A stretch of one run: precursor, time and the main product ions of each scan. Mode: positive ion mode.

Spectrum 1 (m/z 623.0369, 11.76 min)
540.0031		100
623.0277		78
477.9847		44
558.0145		29
621.3557		27
475.9911		25
393.9684		22
561.3389		17
455.9837		16
457.9815		12
501.3134		12
559.0126		11
331.9531		11
289.9438		10
413.9747		10
337.0981		9
415.9648		9
541.0059		8

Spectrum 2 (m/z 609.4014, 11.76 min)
609.3998		100
549.3745		73
607.3837		41
489.3610		33
550.3801		30
547.3614		26
429.3319		25
487.3373		16
305.2423		10
551.3912		10
490.3429		10
365.1294		9
430.3413		9
488.3459		9
163.0807		8
427.3096		8
606.4026		8
547.3063		7

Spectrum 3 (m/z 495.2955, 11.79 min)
495.2919		100
185.0776		46
435.2986		38
167.0703		20
436.2895		16
139.0760		15
493.2812		14
375.2950		13
184.0712		12
133.0849		12
493.3430		11
209.1147		9
433.2960		9
323.1369		9
379.2134		8
433.2781		8
384.1871		7
270.8152		7

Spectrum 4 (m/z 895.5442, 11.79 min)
895.5391		100
893.5190		34
835.5103		24
833.5038		12
775.4898		12
836.5095		9
836.5459		8
837.5383		7
892.5255		5
776.5049		5
891.4978		4
834.4948		4
773.4804		4
237.2251		4
611.3403		3
893.3214		3
774.4932		3
408.2370		3

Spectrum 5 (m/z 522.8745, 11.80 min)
521.3423		100
463.3374		43
447.2909		35
461.3213		29
389.2481		28
403.3166		23
175.1305		23
117.0890		20
464.3431		18
505.3253		16
371.2386		16
401.3012		14
463.3029		14
233.1721		13
462.3273		13
331.2067		13
176.1349		11
520.3167		10

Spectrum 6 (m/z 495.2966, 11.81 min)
495.2907		100
435.3098		35
435.2686		34
185.0836		26
183.0668		24
184.0764		21
375.2861		21
167.0688		17
321.1258		14
493.2777		14
433.2900		12
434.2519		10
224.1180		9
225.1242		9
133.0892		8
376.3026		8
436.2685		8
109.1016		8

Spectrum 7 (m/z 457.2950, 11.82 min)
457.2925		100
449.7390		3
165.0849		3
135.0894		3
329.1618		3
149.0959		3
166.0934		3
410.2535		3
211.1451		3
239.1146		2
312.1670		2
99.0758		2
195.1374		2
223.1013		2
413.2674		2
419.1959		2
177.1725		2
165.0648		2

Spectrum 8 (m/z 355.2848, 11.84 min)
355.2829		100
353.2679		14
168.1017		11
111.0516		8
259.2387		8
181.1289		7
181.0463		7
281.2520		7
197.1367		7
171.0780		7
226.1188		6
219.1317		6
353.2114		6
109.0632		6
233.1445		6
227.2477		6
151.0811		5
206.1186		5

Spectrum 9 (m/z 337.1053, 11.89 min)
337.1008		100
229.0064		8
249.0774		8
169.0434		7
276.1315		6
206.1152		6
221.1182		5
267.1214		5
193.9797		5
123.0419		5
199.0060		5
121.1038		5
298.2737		5
319.2232		5
335.2154		5
185.1313		5
265.1536		5
276.1660		5

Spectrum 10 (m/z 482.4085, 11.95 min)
133.0835		100
190.1222		66
434.2187		47
177.1088		46
254.1418		44
208.1272		38
205.1576		37
465.3765		36
206.1261		36
440.3050		33
283.1228		32
299.0597		32
283.1747		30
197.0794		30
479.2825		29
119.0839		27
163.1298		26
386.3945		26

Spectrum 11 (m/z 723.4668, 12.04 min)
723.4633		100
663.4424		30
721.4462		29
603.4227		21
661.4285		14
664.4467		13
604.4207		9
603.3734		7
665.4151		6
662.4285		5
543.4156		5
483.3759		5
543.3810		5
720.4066		5
544.3926		4
337.1007		4
436.2910		4
601.4072		4

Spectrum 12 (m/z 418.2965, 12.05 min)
418.2935		100
381.2877		16
155.0716		12
306.1698		12
336.2299		9
307.1651		6
102.0513		4
183.0671		4
225.1637		4
382.2833		4
109.0633		4
416.2946		3
127.0772		3
171.1395		3
173.0797		3
169.0485		3
309.2353		3
171.0992		3

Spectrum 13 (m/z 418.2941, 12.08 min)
418.2884		100
381.2844		44
165.0849		19
306.1686		16
336.2240		15
291.1692		10
321.1407		9
234.1127		8
151.0776		8
157.1599		8
163.0674		8
337.1888		8
178.0558		7
181.1076		7
164.1054		7
416.3342		7
176.0622		7
193.0467		7

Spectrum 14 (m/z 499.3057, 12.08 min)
499.3014		100
165.0894		25
181.1195		10
325.2369		10
253.1733		7
166.0899		3
179.1016		2
440.3382		2
497.2794		2
497.3250		2
211.0247		2
497.3736		2
175.1463		2
237.1138		2
128.0695		2
107.0964		2
190.1260		2
199.0522		1

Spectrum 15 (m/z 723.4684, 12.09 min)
723.4648		100
663.4439		51
721.4509		43
603.4229		31
664.4430		19
543.3980		18
661.4160		13
662.4385		10
601.4087		8
720.4453		8
151.1541		7
604.4216		7
602.4119		7
173.1363		6
721.5364		6
665.4496		6
483.3719		5
544.3937		5

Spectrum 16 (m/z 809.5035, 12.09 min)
809.5070		100
749.4833		26
807.4861		23
750.4872		19
689.4706		17
749.4175		14
751.4842		8
747.4655		7
135.1197		7
748.4898		6
627.4136		6
569.4346		6
805.5111		6
429.3130		5
806.5997		5
690.4718		5
499.2973		5
567.3887		5

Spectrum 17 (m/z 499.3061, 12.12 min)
499.3060		100
165.0854		27
227.0215		25
497.2921		19
109.0597		14
181.1273		12
253.1805		12
211.0323		10
181.1634		9
221.1525		9
167.0284		9
202.1043		9
209.1236		9
397.1205		9
167.0634		8
121.1006		8
110.0963		8
175.1175		8

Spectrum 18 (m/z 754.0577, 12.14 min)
173.1536		100
751.4985		77
752.5011		46
115.1120		41
231.1914		31
233.1794		19
214.1494		19
175.1325		18
750.4824		17
117.0899		16
174.1568		16
691.4764		13
232.1815		13
754.0679		12
751.3799		12
185.1313		12
691.4371		10
692.4673		9

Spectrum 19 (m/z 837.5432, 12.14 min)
835.5191		100
777.5092		63
775.4838		34
717.4822		31
778.5156		29
715.4868		18
718.4971		18
776.5092		17
657.4496		15
779.4911		15
655.4423		14
833.5728		11
834.5116		10
169.1425		10
658.4628		10
535.4084		9
178.1172		9
719.4211		9

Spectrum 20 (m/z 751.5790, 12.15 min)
173.1520		100
749.4803		99
231.1960		56
233.1730		26
175.1310		25
115.1114		24
691.4767		20
117.0888		18
748.4691		18
369.2650		15
185.1351		13
692.4826		11
289.2400		11
232.1955		11
463.3612		11
337.0924		10
631.4472		10
307.2479		10

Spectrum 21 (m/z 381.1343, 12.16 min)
381.1314		100
291.1670		29
336.2304		24
292.1749		11
234.1159		8
225.1499		7
337.2425		7
126.0912		7
263.1339		6
379.2423		5
235.1128		4
279.1623		4
273.1613		4
247.1366		4
168.0971		4
190.1156		4
364.2972		4
175.1254		4

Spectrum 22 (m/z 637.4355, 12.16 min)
577.4055		100
635.4114		71
517.3850		59
575.3953		55
518.3876		39
578.4200		35
515.3697		27
576.3941		17
457.3579		17
337.1113		16
323.1420		13
455.3482		12
634.4094		11
372.2404		10
635.1452		9
321.2349		9
635.3381		8
195.0526		8

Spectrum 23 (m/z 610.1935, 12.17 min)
355.0702		100
239.0938		65
167.0538		64
285.0093		63
299.0607		41
549.3788		32
356.0666		31
300.0594		27
357.0606		25
337.1109		22
267.0059		21
373.0791		20
303.0201		20
221.0855		20
240.0909		17
550.3708		17
607.4213		16
489.3470		14

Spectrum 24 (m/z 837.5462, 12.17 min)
835.5174		100
777.5107		82
717.4902		36
778.5057		30
657.4802		18
775.5063		18
776.4971		13
655.5113		12
781.5228		12
775.4203		11
537.2909		11
133.1026		10
773.4769		9
835.0284		9
656.4598		9
273.2045		9
835.3309		9
718.5166		9

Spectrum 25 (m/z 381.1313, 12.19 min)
381.1306		100
291.1712		16
336.2292		12
234.1132		10
292.1666		6
126.0873		5
121.0616		4
112.0786		4
225.1591		4
293.1925		4
180.1075		4
379.2680		4
182.1162		3
338.3736		3
263.1793		3
322.2229		3
159.0505		3
162.0267		3

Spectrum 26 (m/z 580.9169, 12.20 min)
117.0891		100
447.2914		89
175.1346		78
233.1752		55
325.2170		46
505.3391		44
389.2464		36
115.0770		36
331.2146		30
579.3358		29
186.1242		29
371.2410		28
291.2162		27
313.1879		27
423.3007		25
367.2252		25
497.3652		25
307.1999		23

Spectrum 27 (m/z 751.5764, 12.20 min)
173.1534		100
749.4830		55
115.1116		42
231.1960		40
117.0918		25
175.1319		23
233.1741		19
289.2338		14
692.4782		14
691.4731		11
748.4597		11
185.1307		10
689.4569		9
174.1605		9
232.2007		8
214.1635		8
291.2162		8
435.2725		7

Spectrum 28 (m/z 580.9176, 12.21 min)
117.0886		100
447.3022		92
175.1318		82
389.2464		73
331.2137		55
521.3906		54
233.1800		48
325.2192		44
563.3801		41
157.1219		40
505.3541		37
522.3958		32
313.2104		31
579.3524		30
291.2205		30
186.1256		29
255.1585		27
115.0804		25

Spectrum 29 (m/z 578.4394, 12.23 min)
447.2920		100
117.0901		82
233.1743		76
175.1317		73
389.2523		70
505.3350		49
313.2035		36
563.3712		34
157.0996		32
108.0855		28
521.3934		28
371.2388		26
186.1247		24
564.3756		19
335.2645		19
157.1217		19
545.3613		19
517.3867		19

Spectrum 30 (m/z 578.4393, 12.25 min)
175.1376		100
389.2518		83
447.2932		70
117.0890		53
313.2004		45
115.0781		39
331.2193		36
505.3358		32
563.3795		31
448.2920		25
186.1221		24
108.0867		23
157.1191		22
233.1806		20
215.1660		19
447.2525		19
545.3626		19
521.3918		18

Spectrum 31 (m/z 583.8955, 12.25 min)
583.8945		100
447.2932		19
389.2528		16
505.3343		14
117.0921		11
582.3704		9
331.2061		7
521.3946		7
563.3710		6
215.1462		5
233.1703		5
175.1344		5
390.2538		4
371.2425		4
332.2110		4
506.3429		4
448.2909		4
313.2004		4

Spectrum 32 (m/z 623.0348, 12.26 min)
623.0329		100
540.0049		96
558.0234		29
477.9841		24
455.9868		24
393.9726		22
621.4473		21
413.9810		15
475.9904		14
415.9756		11
351.9627		10
541.0002		10
331.9604		10
239.0928		8
365.1508		8
559.0210		8
541.0410		7
349.9672		7

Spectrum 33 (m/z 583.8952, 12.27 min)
583.8945		100
389.2495		22
447.2903		11
505.3313		11
582.3687		11
117.0919		9
331.2115		8
448.2969		6
175.1336		6
313.2004		5
269.1470		5
521.3854		5
503.3212		5
233.1793		5
581.3549		4
390.2614		4
429.2809		4
176.1339		3

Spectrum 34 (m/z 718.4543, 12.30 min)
718.4509		100
658.4286		21
334.1701		16
716.4359		15
337.1105		12
237.1139		10
352.1757		10
270.1518		8
659.4327		7
338.1139		7
546.3167		7
288.1634		6
297.1323		6
401.3667		6
306.1711		6
715.4421		6
209.0769		5
255.1249		5

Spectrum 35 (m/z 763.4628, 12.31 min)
763.4620		100
703.4411		22
704.4489		11
583.3922		9
337.1642		8
643.4253		7
95.0805		6
705.4696		6
761.4227		5
131.0306		5
651.3353		5
397.1838		5
291.1598		4
337.0992		4
435.2986		4
759.4232		4
443.3916		4
706.4800		4

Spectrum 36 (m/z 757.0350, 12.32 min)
757.0285		100
173.1529		48
115.1114		19
231.1940		17
214.1559		13
185.1359		12
429.2808		12
117.0908		11
174.1556		10
397.1848		9
337.1649		8
753.4943		7
755.0394		6
234.1724		5
319.1480		5
157.1190		5
427.3187		5
754.5391		5

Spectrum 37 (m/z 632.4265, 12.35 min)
211.0955		100
572.3875		46
630.3921		41
460.2664		32
573.3884		30
308.1495		23
271.1163		21
357.0682		16
209.0811		16
337.0957		14
309.1573		14
225.0515		12
574.3909		12
251.0852		12
299.0628		11
301.0514		10
575.4014		10
356.0755		10

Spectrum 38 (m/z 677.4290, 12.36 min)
677.4211		100
365.1340		57
337.1040		43
617.4073		21
618.3970		8
293.1380		8
557.3859		7
247.1324		7
338.1145		6
505.2729		5
257.1259		5
333.1172		5
366.1321		5
675.4658		4
265.1432		4
177.1187		4
275.1310		4
675.4224		3

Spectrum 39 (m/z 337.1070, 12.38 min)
337.1056		100
224.1282		49
168.0332		12
225.1289		12
294.1669		9
108.0853		8
293.1909		8
263.1978		7
123.0821		7
195.0973		6
137.0942		6
131.0077		6
175.1079		6
110.0625		5
166.0158		5
221.1553		5
307.2087		5
282.2235		5

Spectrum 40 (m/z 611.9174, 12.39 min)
177.1109		100
133.0860		93
308.1487		68
221.1396		59
609.3894		45
611.9096		45
117.0881		45
355.0651		42
283.1731		39
505.3341		36
421.2356		36
333.1881		35
243.1204		32
239.1522		31
377.2232		29
609.4365		29
144.0814		28
603.4006		27

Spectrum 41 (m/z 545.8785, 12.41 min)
185.0811		100
133.0863		53
177.1130		35
333.1904		32
305.1351		26
193.0143		19
283.1778		18
221.1340		16
377.2128		15
544.3618		13
217.1043		12
124.0831		11
434.2582		11
232.1167		11
186.0851		10
188.0976		9
199.1203		9
144.0778		9

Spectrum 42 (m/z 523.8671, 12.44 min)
177.1118		100
521.3439		87
521.3726		83
133.0844		77
283.1794		44
377.2058		41
522.3456		37
144.0764		30
333.1999		26
243.1520		24
111.0830		22
103.0068		21
464.3419		21
217.1024		20
336.2552		20
461.3206		20
131.0681		20
265.1234		19

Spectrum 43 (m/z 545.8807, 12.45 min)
185.0797		100
544.3576		86
305.1367		60
177.1127		53
167.0743		44
133.0857		43
139.0759		39
434.2613		28
227.0912		28
377.2134		23
186.0847		23
543.3600		22
429.2818		20
543.3133		17
306.1369		16
416.2480		16
323.1602		15
193.0095		14

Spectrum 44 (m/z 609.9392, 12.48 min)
447.2918		100
389.2528		88
117.0901		74
505.3382		68
175.1335		65
331.2106		47
186.1238		42
563.3699		39
233.1753		37
355.0736		30
448.2923		27
157.1235		26
255.1582		24
371.2418		22
608.4208		21
197.1138		21
313.1985		20
367.2656		20

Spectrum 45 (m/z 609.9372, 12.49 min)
447.2924		100
389.2499		84
186.1221		67
233.1733		65
117.0905		63
175.1310		62
505.3349		59
563.3742		51
331.2092		35
313.1968		28
503.3162		22
564.3802		20
291.2144		20
137.1085		20
215.1465		19
390.2510		17
115.0735		17
108.0870		17

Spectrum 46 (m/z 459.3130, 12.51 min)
459.3072		100
457.3494		19
181.0528		1
145.1005		1
149.1336		1
169.1613		1
325.1514		1
121.0989		1
273.1454		1
289.1007		1
135.1225		1
341.1121		1
125.0914		1
199.0612		1
345.1611		1
155.1067		1
179.1632		1
227.1287		1

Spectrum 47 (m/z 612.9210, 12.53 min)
612.9120		100
447.2916		19
389.2530		15
505.3347		12
175.1304		10
331.2062		9
563.3766		8
313.1920		7
117.0914		7
283.2641		6
609.3988		5
611.3958		5
506.3350		5
448.2968		5
371.2354		4
273.1768		4
564.3724		4
215.1449		4

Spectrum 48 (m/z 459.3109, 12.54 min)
459.3092		100
457.3503		63

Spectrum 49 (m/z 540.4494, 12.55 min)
282.2788		100
283.2820		21
538.3397		16
281.2932		10
299.3094		10
538.8483		9
240.1222		8
222.1076		7
264.1246		7
258.1334		7
284.2903		7
236.1271		6
370.2506		5
300.3088		4
184.0617		4
156.0649		4
237.1112		4
479.2589		3

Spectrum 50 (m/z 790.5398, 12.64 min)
790.5383		100
310.2782		4
283.2632		3
731.4765		3
311.2812		2
309.2826		2
133.0849		2
786.5984		2
787.6221		2
671.4549		2
733.4994		2
560.3806		2
487.2668		1
141.0642		1
109.0996		1
151.1445		1
730.4699		1
265.1718		1

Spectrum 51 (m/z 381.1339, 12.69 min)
381.1294		100
291.1712		20
336.2299		14
234.1084		8
279.1707		7
225.1595		6
206.1146		6
379.1797		4
337.2279		3
292.1693		3
177.1313		3
126.0922		3
180.0994		3
123.0782		3
207.1414		3
223.0961		3
209.0723		3
149.0591		3

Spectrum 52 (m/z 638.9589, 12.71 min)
175.1328		100
233.1738		94
389.2481		92
477.3159		87
447.2918		74
331.2086		65
637.4320		60
291.2141		57
563.3748		55
505.3257		49
234.1823		38
621.4250		34
117.0965		34
186.1230		31
367.2633		31
636.4283		27
423.2771		27
448.2970		26

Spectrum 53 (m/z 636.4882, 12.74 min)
117.0905		100
175.1333		89
389.2509		87
447.2966		70
233.1746		47
505.3311		45
563.3748		37
331.2094		36
157.1259		34
553.4176		33
423.2859		32
137.1077		31
363.2667		31
367.2678		30
382.2739		30
291.2149		28
506.3424		28
108.0880		26

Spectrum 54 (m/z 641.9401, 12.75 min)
641.9358		100
505.3332		15
447.2921		15
117.0913		14
175.1311		12
563.3724		12
389.2505		11
477.3184		10
503.3205		9
281.1362		8
331.2120		8
233.1769		6
621.4133		6
622.4233		6
291.2149		5
186.1263		5
448.2961		4
335.1938		3

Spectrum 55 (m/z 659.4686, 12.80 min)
599.4392		100
600.4478		45
465.3333		39
223.1454		37
353.2061		35
269.1495		30
577.4631		29
487.3096		28
381.2786		26
335.2668		25
551.3271		25
495.2607		25
657.4363		23
139.1217		21
657.4675		21
283.2570		17
578.4546		17
357.2536		17

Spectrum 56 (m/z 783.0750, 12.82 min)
173.1541		100
780.5378		69
231.1969		60
115.1118		43
117.0909		35
233.1738		35
779.5365		35
214.1537		25
781.5441		23
347.2772		20
174.1616		20
243.1718		17
405.3189		15
185.1335		15
175.1316		12
124.0879		11
309.2763		11
301.2196		8

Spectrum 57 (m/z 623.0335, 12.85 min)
623.0306		100
540.0068		93
477.9886		50
558.0157		37
413.9742		36
455.9889		26
621.4023		24
393.9733		21
289.9454		19
475.9983		17
353.9525		13
331.9567		12
351.9604		12
311.9529		11
541.0103		11
374.9593		10
457.9834		10
265.9503		10

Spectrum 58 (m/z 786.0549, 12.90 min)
786.0510		100
173.1524		35
115.1117		21
783.5772		19
231.1931		14
214.1549		13
175.1324		10
429.2870		10
185.1339		8
117.0920		8
371.2443		6
311.2236		5
387.2681		5
547.3439		4
289.2373		4
124.0875		4
232.1973		4
675.4546		4

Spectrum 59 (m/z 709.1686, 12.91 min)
707.1707		100
709.1688		53
365.1343		13
357.0710		12
358.0688		11
355.0697		11
359.0699		9
299.0647		8
283.2603		8
356.0694		7
287.0057		7
300.0657		6
224.0640		6
359.0250		5
283.0471		5
167.0544		5
705.4559		5
225.0575		5

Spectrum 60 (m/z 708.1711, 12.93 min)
708.1686		100
357.0676		57
355.0685		40
356.0708		35
301.0568		34
358.0660		30
361.0263		25
431.0871		22
225.0480		22
299.0611		21
359.0252		20
223.0613		19
365.1343		18
362.0264		18
360.0299		16
226.0480		15
287.0128		14
359.0595		14

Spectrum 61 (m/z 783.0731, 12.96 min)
173.1538		100
231.1945		45
115.1116		29
185.1352		17
117.0906		17
214.1543		17
175.1349		15
233.1741		14
779.5204		10
174.1585		10
289.2384		10
779.4996		9
272.1926		9
291.2171		8
780.5332		8
393.2932		8
429.2832		7
413.2642		7

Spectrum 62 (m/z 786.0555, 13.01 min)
786.0501		100
173.1535		47
185.1346		24
115.1115		21
783.5828		17
231.1940		16
214.1557		12
232.1965		11
243.1756		10
371.2364		8
393.3034		8
347.2766		7
369.2620		7
429.2850		6
545.3701		6
174.1561		6
233.1769		6
784.0889		6

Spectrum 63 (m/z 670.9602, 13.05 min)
670.9581		100
447.2941		25
505.3343		12
233.1745		12
563.3840		10
389.2541		9
621.4240		7
175.1376		6
250.1393		6
291.2163		5
186.1251		4
507.3486		4
448.2964		4
313.1968		4
331.2031		4
565.3838		4
622.4261		4
506.3361		4

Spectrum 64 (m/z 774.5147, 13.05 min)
774.5176		100
355.0695		27
359.0301		20
429.0874		17
115.1120		15
173.1538		15
715.4854		15
356.0661		13
285.0113		12
365.1372		12
334.1608		12
177.1156		11
714.4813		10
772.4945		10
262.2557		9
305.1367		8
602.3710		8
503.2988		8

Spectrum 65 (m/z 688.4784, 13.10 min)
688.4725		100
685.4356		34
628.4502		27
686.4464		25
516.3303		16
308.1482		16
262.1408		15
629.4581		10
309.2737		8
305.1728		6
290.1405		6
193.1258		5
339.2878		5
576.3592		5
199.1282		5
400.2476		5
263.1519		4
431.4199		4

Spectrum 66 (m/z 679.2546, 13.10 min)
365.1367		100
337.1008		42
366.1415		23
663.4556		17
338.1057		16
677.4319		14
607.3963		12
551.3228		12
339.1112		9
288.1284		8
608.4122		7
577.4679		6
664.4598		6
676.4737		5
677.3185		4
552.3251		4
283.2661		4
495.2663		4

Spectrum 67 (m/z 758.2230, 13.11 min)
299.0614		100
359.0296		43
167.0570		37
239.0935		32
355.0701		31
225.0407		27
281.0512		27
415.0381		26
300.0646		21
503.1101		19
429.0854		18
360.0295		15
341.0177		15
416.0294		15
504.1028		12
301.0600		12
356.0676		10
149.0439		10

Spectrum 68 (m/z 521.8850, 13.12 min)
519.4093		100
173.1555		95
231.1964		94
338.1056		83
429.2766		78
195.1479		73
461.3778		72
445.3886		67
405.2766		64
313.1981		62
115.1153		61
347.2477		61
291.1574		59
370.2674		58
123.0428		56
281.1406		56
337.0946		54
133.1000		52

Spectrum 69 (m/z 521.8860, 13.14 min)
173.1525		100
519.3900		47
519.3104		44
181.0848		39
115.1083		37
117.0886		34
520.3590		29
261.1431		28
221.1183		24
174.1562		22
337.1043		22
279.1606		22
391.2488		21
220.1811		20
211.0951		19
389.2570		19
505.3474		18
95.0874		18

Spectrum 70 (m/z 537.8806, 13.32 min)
133.0864		100
177.1133		59
377.2131		51
283.1741		48
333.1840		40
525.2861		39
221.1374		36
117.0929		35
144.0793		31
166.0880		23
243.1232		22
282.2817		21
309.1856		21
337.0977		21
485.2976		19
134.0903		19
284.1784		18
421.2323		17

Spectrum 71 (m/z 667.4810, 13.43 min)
177.1122		100
133.0847		59
221.1391		25
664.4385		21
144.0788		19
665.4630		18
377.2111		18
117.0907		17
188.1030		16
199.1250		15
311.2949		13
333.1894		11
175.0933		10
421.2472		9
269.2811		9
552.3285		8
210.1077		8
166.0914		8

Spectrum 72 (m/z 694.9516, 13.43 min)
694.9498		100
144.0777		9
188.1017		8
133.0843		8
377.2141		8
177.1132		7
691.9724		6
210.1140		6
175.1322		6
693.4449		6
333.1895		5
505.3343		5
117.0920		5
692.4716		5
166.0900		4
289.1617		4
563.3762		4
487.3215		4

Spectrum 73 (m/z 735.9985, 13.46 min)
133.0865		100
177.1127		87
188.1048		51
735.9974		35
221.1392		32
166.0893		31
283.1772		30
210.1156		29
313.3096		23
333.1885		18
377.2122		18
144.0772		16
734.0206		16
117.0902		15
311.2926		15
199.1248		15
254.1400		15
232.1253		14

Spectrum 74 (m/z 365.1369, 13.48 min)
365.1327		100
237.1077		8
363.1685		8
136.0824		7
304.1861		7
123.0421		5

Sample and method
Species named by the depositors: Colostethus panamansis
Acquired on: maXis
Extract: ethyl acetate
Setting: dorsal skin
Medium: R2A broth
Study: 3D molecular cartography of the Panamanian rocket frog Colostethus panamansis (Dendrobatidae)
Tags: Colostethus panamansis, 3D molecular cartography, skin-associated bacteria
MassIVE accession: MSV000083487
